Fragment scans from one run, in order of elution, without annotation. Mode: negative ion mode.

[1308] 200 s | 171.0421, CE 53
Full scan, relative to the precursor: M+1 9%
m/z	intensidade
50.359	0.13
62.270	0.15
69.851	0.12
80.137	0.15
100.041	1.00

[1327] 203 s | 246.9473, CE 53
m/z	intensidade
79.958	0.11
80.027	0.07
96.961	0.14
108.023	1.00
119.052	0.09
121.067	0.07
123.047	0.15
145.033	0.08
152.013	0.91
167.036	0.80

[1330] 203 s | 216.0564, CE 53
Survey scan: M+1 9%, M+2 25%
m/z	intensidade
61.777	0.09
88.209	0.10
114.026	1.00
118.160	0.11
128.273	0.08
130.189	0.10
139.560	0.10
139.765	0.11
216.057	0.58

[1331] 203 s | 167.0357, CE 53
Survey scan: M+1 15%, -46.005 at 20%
m/z	intensidade
57.064	0.13
108.023	0.51
121.979	0.14
148.017	0.16
152.013	1.00
167.037	0.25

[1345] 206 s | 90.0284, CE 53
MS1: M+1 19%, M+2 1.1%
m/z	intensidade
72.017	0.03
73.094	0.02
88.013	0.03
90.029	1.00

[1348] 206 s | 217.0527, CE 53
m/z	intensidade
93.035	1.00
96.961	0.04
137.026	0.35

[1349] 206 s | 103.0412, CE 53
m/z	intensidade
57.034	0.48
59.014	1.00
61.988	0.08
73.030	0.15
103.041	0.46

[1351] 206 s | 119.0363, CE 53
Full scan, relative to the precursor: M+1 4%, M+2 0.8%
m/z	intensidade
55.019	0.35
68.939	0.30
72.993	0.73
74.998	1.00
75.009	0.48
77.013	0.96
91.974	0.34

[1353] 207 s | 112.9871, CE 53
m/z	intensidade
64.045	0.07
68.996	1.00
81.954	0.16
91.974	0.09

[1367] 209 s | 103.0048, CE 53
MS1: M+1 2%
m/z	intensidade
57.034	0.88
59.014	1.00
59.066	0.05
73.030	0.15

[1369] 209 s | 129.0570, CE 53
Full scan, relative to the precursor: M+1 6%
m/z	intensidade
84.944	1.00
91.976	0.22
107.008	0.24
129.057	0.84

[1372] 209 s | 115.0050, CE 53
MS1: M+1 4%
m/z	intensidade
51.090	0.24
55.785	0.24
60.552	0.23
60.836	0.24
71.014	1.00
71.050	0.34
75.227	0.30

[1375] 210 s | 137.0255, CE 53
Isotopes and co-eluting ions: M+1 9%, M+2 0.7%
m/z	intensidade
66.043	0.04
93.036	0.16
94.039	1.00

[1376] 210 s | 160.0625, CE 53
m/z	intensidade
58.030	1.00
63.506	0.06
64.475	0.06
78.200	0.06
102.268	0.06
116.511	0.06
118.052	0.11
160.063	0.38

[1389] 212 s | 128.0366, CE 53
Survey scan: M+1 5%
m/z	intensidade
82.030	0.03
84.046	0.01
128.037	1.00

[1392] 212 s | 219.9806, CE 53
m/z	intensidade
93.035	0.21
94.039	1.00
96.043	0.04
138.029	0.29
140.034	0.04
219.981	0.07

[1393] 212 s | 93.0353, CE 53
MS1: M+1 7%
m/z	intensidade
65.040	0.05
75.024	0.01
93.036	1.00

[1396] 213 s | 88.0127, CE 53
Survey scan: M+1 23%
m/z	intensidade
58.388	0.30
60.523	0.33
61.647	0.28
75.181	0.31
78.248	0.28
88.013	1.00

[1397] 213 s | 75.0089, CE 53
m/z	intensidade
51.876	0.06
62.289	0.06
72.108	0.07
75.009	1.00

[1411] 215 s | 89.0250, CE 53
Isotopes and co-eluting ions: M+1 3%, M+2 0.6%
m/z	intensidade
71.014	0.03
87.009	0.02
89.025	1.00

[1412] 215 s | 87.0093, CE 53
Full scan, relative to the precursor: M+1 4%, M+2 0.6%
m/z	intensidade
59.014	0.06
61.885	0.03
61.961	0.03
87.009	1.00

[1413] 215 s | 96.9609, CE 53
m/z	intensidade
79.958	0.30
96.961	1.00

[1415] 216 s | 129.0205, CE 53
m/z	intensidade
66.047	0.34
67.952	0.33
68.998	0.51
71.014	0.46
76.990	0.31
84.944	0.87
86.001	0.54
99.010	1.00
113.997	0.81
129.021	0.58

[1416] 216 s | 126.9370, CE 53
m/z	intensidade
56.564	0.15
58.224	0.18
69.393	0.18
82.946	1.00

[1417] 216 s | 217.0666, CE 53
m/z	intensidade
65.040	0.03
93.035	1.00
96.961	0.04
137.026	0.29

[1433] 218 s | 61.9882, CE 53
m/z	intensidade
61.988	1.00

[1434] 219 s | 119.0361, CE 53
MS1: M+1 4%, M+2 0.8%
m/z	intensidade
72.993	1.00
73.997	0.92
74.033	0.27
75.009	0.43
76.012	0.49
102.029	0.33

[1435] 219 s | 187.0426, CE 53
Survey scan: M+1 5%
m/z	intensidade
71.014	0.06
98.870	0.04
115.022	1.00
187.043	0.90

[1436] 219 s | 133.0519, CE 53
m/z	intensidade
71.014	0.33
72.993	0.35
73.986	0.10
75.010	0.13
91.976	0.12
105.030	0.14
133.052	1.00

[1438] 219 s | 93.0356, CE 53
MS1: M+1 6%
m/z	intensidade
65.015	0.01
65.040	0.05
75.025	0.01
93.035	1.00

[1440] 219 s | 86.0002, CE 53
m/z	intensidade
69.689	0.11
86.000	1.00

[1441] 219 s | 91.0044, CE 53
m/z	intensidade
52.607	0.93
56.142	0.80
88.078	1.00

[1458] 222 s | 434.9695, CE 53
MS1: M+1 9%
m/z	intensidade
55.978	0.11
80.901	0.11
93.036	1.00
100.889	0.14
137.026	0.29
231.054	0.12
303.914	0.14
430.866	0.14

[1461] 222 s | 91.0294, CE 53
m/z	intensidade
57.172	0.16
71.516	0.16
74.406	0.16
75.640	0.15
81.339	0.16
91.029	1.00

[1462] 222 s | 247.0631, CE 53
m/z	intensidade
70.015	0.15
101.007	0.38
108.023	0.83
118.859	0.16
120.094	0.18
145.032	0.49
152.012	0.77
167.036	0.61
208.815	0.17
247.063	1.00

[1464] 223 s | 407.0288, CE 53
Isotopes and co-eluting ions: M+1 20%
m/z	intensidade
75.017	0.22
91.976	0.50
93.035	1.00
137.025	0.26
173.787	0.21

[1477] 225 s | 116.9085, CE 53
m/z	intensidade
71.050	0.08
73.030	1.00
99.927	0.26

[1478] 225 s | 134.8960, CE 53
m/z	intensidade
75.094	0.10
99.927	0.38
134.896	1.00

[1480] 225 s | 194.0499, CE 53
m/z	intensidade
74.025	0.20
79.958	1.00
80.966	0.11
93.036	0.36
100.005	0.21
106.982	0.12
124.009	0.04
127.048	0.03
150.058	0.04
194.050	0.58

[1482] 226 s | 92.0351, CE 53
m/z	intensidade
60.010	0.31
65.898	0.32
92.035	1.00

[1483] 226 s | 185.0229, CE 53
m/z	intensidade
50.894	0.83
53.240	0.78
79.069	0.82
96.621	0.92
159.582	0.83
160.653	0.95
182.178	1.00

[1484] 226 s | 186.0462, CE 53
m/z	intensidade
59.013	0.10
114.026	1.00
129.159	0.13
186.046	0.58

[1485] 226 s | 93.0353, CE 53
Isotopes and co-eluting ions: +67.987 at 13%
m/z	intensidade
56.906	0.02
59.893	0.02
65.014	0.03
65.040	0.07
93.035	1.00

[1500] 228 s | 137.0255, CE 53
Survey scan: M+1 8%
m/z	intensidade
65.040	0.05
93.035	1.00
137.025	0.08

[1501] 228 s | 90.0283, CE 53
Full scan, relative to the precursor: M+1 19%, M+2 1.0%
m/z	intensidade
50.661	0.04
56.347	0.04
63.394	0.04
65.927	0.03
80.523	0.03
80.970	0.04
84.292	0.05
90.028	1.00

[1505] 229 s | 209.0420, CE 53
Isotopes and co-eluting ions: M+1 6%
m/z	intensidade
51.093	0.77
91.975	1.00
138.101	0.84
175.642	0.92
178.465	0.87

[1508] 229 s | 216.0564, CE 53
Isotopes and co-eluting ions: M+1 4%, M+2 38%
m/z	intensidade
114.026	1.00
133.975	0.14
197.948	0.16
216.057	0.77

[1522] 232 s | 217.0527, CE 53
m/z	intensidade
93.035	1.00
96.961	0.04
115.022	0.13
137.026	0.30
217.053	0.09

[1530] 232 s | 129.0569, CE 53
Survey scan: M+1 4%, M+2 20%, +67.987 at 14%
m/z	intensidade
50.323	0.48
63.545	0.56
84.944	1.00
96.566	0.60
116.798	0.60

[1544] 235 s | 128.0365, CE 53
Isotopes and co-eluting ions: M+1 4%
m/z	intensidade
52.405	0.14
54.829	0.13
55.617	0.12
63.443	0.15
74.690	0.14
80.671	0.15
91.977	0.16
104.252	0.16
128.037	1.00

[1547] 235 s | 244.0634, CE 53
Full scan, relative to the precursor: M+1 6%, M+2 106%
m/z	intensidade
61.988	0.30
91.974	0.14
102.014	0.10
115.022	1.00
244.064	0.39

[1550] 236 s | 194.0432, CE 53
m/z	intensidade
79.958	1.00
80.966	0.11
106.982	0.10

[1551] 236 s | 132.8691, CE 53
m/z	intensidade
63.943	0.21
65.534	0.18
72.993	0.31
132.869	1.00

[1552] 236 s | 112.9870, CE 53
m/z	intensidade
58.927	0.16
62.993	0.15
68.996	1.00
97.055	0.16

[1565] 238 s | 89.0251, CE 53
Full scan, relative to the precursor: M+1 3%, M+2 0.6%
m/z	intensidade
71.014	0.03
87.009	0.02
89.025	1.00

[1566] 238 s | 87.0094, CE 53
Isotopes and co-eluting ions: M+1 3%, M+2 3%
m/z	intensidade
69.937	0.21
87.010	1.00

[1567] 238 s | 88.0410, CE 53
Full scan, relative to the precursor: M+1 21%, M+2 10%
m/z	intensidade
50.938	0.14
52.738	0.17
55.180	0.14
59.014	0.32
67.624	0.15
70.845	0.16
77.350	0.16
88.041	1.00

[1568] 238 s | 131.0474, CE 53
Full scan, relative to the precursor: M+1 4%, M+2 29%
m/z	intensidade
53.542	0.25
56.047	0.23
63.393	0.19
65.010	0.28
88.041	1.00
96.234	0.26
127.264	0.25

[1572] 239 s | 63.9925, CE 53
m/z	intensidade
54.116	0.01
63.993	1.00

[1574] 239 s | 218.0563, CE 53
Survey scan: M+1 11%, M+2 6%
m/z	intensidade
91.977	0.22
93.035	0.21
94.039	1.00
115.022	0.66
115.030	0.21
116.025	0.46
138.029	0.27
218.056	0.85

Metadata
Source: Rattus norvegicus
Instrument: Thermo Q Exactive Orbitrap
Material: serum
Treatment: fluoxetine
Time: 3 weeks treatment
Health: control (group housed)
Dose: 15 mg/kg/day
Run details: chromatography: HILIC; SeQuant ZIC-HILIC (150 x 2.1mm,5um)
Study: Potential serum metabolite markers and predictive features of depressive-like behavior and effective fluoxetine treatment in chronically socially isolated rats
